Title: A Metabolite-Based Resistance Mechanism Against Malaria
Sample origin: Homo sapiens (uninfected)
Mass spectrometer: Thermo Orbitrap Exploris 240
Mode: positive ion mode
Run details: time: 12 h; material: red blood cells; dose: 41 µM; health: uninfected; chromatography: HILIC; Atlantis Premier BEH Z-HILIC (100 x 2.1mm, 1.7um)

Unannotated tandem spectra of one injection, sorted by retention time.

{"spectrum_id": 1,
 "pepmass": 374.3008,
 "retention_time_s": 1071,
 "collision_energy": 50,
 "mz": [72.3641,95.8408,106.6869,187.4105,307.1691],
 "intensity": [924,1000,830,828,887]}

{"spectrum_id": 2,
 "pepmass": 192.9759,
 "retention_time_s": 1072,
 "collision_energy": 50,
 "mz": [55.6246,70.7662,75.5623,84.3549,128.9267,162.0775,169.4372],
 "intensity": [912,976,1000,941,957,917,953]}

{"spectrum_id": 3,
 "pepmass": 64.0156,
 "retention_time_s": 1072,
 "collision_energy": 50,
 "mz": [40.0303,59.8851],
 "intensity": [855,1000]}

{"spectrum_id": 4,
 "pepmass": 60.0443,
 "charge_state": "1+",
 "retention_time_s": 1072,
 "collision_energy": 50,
 "mz": [42.0337,43.0178,60.0443],
 "intensity": [17,371,1000]}

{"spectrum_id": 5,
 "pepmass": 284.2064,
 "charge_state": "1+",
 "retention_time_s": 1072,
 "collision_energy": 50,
 "mz": [55.2702,113.1610],
 "intensity": [941,1000]}

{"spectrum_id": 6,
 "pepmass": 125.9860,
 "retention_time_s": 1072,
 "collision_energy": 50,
 "mz": [41.9015,58.4064,108.0444,108.8961],
 "intensity": [348,385,1000,345]}

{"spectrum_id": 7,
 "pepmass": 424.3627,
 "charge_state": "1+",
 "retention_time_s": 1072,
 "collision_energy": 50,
 "mz": [77.6817,86.5903,89.0597,99.6845,120.7079,139.1494],
 "intensity": [761,804,1000,934,941,750]}

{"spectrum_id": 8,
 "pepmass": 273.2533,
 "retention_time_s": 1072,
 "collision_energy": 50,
 "mz": [68.8978,92.8623,119.1390,180.0810],
 "intensity": [633,664,525,1000]}

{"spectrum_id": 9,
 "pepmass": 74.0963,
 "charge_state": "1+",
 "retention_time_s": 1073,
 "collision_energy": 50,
 "mz": [46.0651,74.0964],
 "intensity": [102,1000]}

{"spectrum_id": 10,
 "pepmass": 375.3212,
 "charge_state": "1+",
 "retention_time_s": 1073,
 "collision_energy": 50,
 "mz": [128.7775,132.0864,156.5140,192.3273,288.2133],
 "intensity": [772,877,1000,942,856]}

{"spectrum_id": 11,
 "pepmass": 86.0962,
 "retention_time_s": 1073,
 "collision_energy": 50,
 "mz": [63.1870,86.0966],
 "intensity": [360,1000]}

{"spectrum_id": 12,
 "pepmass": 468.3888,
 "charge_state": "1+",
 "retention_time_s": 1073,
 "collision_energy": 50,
 "mz": [71.0872,144.0502,200.1382,439.3109],
 "intensity": [836,917,1000,997]}

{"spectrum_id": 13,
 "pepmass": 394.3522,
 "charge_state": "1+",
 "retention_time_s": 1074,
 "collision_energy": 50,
 "mz": [71.2005,92.6307,279.7363,323.2564,334.5555],
 "intensity": [770,780,821,1000,749]}

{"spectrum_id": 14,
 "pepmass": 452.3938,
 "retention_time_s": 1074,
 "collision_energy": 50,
 "mz": [56.7767,58.8818,89.0606,94.5034,116.4940,242.0428],
 "intensity": [612,601,1000,623,589,696]}

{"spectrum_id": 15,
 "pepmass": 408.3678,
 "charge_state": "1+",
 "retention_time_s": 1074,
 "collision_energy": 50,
 "mz": [52.9375,60.9544,62.0400,62.9312,65.8916,66.9247,76.9339,82.0482,83.0593,97.0676,114.9499,119.8479,119.8585,133.0856,170.9070,173.1620,178.1138,181.8237,191.9391,207.8929,224.2598,239.7555,250.2346,254.7702,282.8377,289.7535,303.8681,304.1092,306.8754,308.3273,327.8607,332.2031,337.9232,341.2161,347.8468,363.1880],
 "intensity": [578,725,600,603,598,672,621,614,599,560,563,601,541,528,616,609,552,616,635,527,660,603,524,533,551,661,576,557,593,609,551,526,534,1000,595,612]}

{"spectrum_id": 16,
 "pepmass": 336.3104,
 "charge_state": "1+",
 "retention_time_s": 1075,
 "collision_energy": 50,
 "mz": [66.8912,89.9750,228.2696,236.0396],
 "intensity": [946,1000,861,894]}

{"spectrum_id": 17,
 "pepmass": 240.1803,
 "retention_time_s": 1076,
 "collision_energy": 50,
 "mz": [71.5791,74.5197,126.6524,199.2582],
 "intensity": [940,1000,980,856]}

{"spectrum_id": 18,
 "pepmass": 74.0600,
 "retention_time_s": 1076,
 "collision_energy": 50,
 "mz": [46.0650],
 "intensity": [1000]}

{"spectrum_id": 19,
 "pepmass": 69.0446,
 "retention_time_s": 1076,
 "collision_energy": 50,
 "mz": [45.2737,64.4474,69.0447],
 "intensity": [156,146,1000]}

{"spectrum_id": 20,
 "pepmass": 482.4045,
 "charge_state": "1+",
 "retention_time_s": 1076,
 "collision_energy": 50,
 "mz": [89.0595,89.8876,113.0653,151.9418,278.1368],
 "intensity": [1000,772,833,710,802]}

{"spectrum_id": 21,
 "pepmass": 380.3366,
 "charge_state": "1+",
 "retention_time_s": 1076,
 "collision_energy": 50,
 "mz": [77.3596,95.2337,109.4826,223.6886,343.5704,370.4511],
 "intensity": [914,917,997,880,1000,928]}

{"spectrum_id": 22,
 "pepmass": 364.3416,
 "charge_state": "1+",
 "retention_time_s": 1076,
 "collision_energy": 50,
 "mz": [59.2936,89.5218,102.1652,124.6383,150.9655,218.5948,282.2330,288.1305,301.4118],
 "intensity": [975,943,862,966,871,1000,894,887,967]}

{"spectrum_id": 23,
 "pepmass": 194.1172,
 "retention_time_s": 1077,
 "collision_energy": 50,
 "mz": [52.9126,58.0653,107.0490,135.0441,194.1172],
 "intensity": [101,366,328,1000,618]}

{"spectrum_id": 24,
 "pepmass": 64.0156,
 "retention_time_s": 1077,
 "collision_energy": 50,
 "mz": [52.3809,52.5385,57.4004],
 "intensity": [1000,766,905]}

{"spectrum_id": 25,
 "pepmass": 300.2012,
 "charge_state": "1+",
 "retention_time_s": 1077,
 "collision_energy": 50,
 "mz": [52.5280,55.5049,62.7335,63.5029,95.1357,102.8451,165.9522,198.8039,217.9767,243.3664],
 "intensity": [867,761,783,784,877,722,684,1000,845,774]}

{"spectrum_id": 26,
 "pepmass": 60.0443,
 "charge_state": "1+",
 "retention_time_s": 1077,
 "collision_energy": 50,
 "mz": [42.0337,43.0178,60.0443],
 "intensity": [19,372,1000]}

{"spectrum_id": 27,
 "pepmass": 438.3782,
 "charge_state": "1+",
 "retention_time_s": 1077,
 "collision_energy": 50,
 "mz": [89.0598,153.7444,179.0458,362.9887],
 "intensity": [1000,551,660,614]}

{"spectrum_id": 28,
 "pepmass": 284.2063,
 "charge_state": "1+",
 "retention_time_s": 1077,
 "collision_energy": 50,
 "mz": [53.8930,90.4477,101.8696,160.0945,188.3500],
 "intensity": [1000,878,891,964,863]}

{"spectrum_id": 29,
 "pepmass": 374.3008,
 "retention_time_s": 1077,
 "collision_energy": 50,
 "mz": [68.9881,81.3010,102.4035,117.4911,132.1870,197.7310],
 "intensity": [1000,867,908,994,787,983]}

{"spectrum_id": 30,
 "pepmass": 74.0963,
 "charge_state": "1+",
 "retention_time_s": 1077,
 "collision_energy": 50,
 "mz": [46.0650,74.0963],
 "intensity": [107,1000]}

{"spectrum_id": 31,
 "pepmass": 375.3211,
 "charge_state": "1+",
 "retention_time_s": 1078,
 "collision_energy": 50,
 "mz": [56.9479,344.4492],
 "intensity": [887,1000]}

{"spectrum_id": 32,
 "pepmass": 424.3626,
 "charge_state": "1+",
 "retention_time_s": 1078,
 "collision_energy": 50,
 "mz": [53.5504,65.7762,93.3499,97.0395,104.1901,111.8662,129.7672],
 "intensity": [933,823,828,1000,899,903,934]}

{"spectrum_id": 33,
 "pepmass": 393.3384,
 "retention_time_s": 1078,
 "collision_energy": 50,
 "mz": [80.2672,129.9077,135.9891,161.5417,322.2532],
 "intensity": [258,240,284,282,1000]}

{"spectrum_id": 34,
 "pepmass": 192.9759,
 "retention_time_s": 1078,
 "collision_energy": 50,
 "mz": [44.3090,49.3588,49.3792,51.9142,53.3907,60.3621,75.0689,139.2259],
 "intensity": [954,794,854,1000,826,845,871,814]}

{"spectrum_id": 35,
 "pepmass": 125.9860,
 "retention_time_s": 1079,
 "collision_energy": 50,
 "mz": [66.4445],
 "intensity": [1000]}

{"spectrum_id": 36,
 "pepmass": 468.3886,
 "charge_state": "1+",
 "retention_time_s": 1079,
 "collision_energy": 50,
 "mz": [52.9111,89.0599,105.9669,135.1324,297.2089],
 "intensity": [759,1000,856,763,930]}

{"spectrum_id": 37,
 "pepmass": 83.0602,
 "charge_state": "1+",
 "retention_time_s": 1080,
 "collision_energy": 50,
 "mz": [42.0337,83.0602],
 "intensity": [1000,207]}

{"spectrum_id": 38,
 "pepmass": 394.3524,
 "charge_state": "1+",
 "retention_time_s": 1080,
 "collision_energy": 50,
 "mz": [56.3242,56.5256,84.8896,147.7663],
 "intensity": [888,917,984,1000]}

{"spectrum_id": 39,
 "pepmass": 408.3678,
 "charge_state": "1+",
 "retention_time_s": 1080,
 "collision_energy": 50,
 "mz": [72.3315,108.9155,109.6559,124.9318,203.6271,334.7316],
 "intensity": [918,908,839,954,1000,927]}

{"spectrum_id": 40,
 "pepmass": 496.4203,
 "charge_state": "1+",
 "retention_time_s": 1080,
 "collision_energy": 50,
 "mz": [84.6639,102.6454],
 "intensity": [1000,847]}
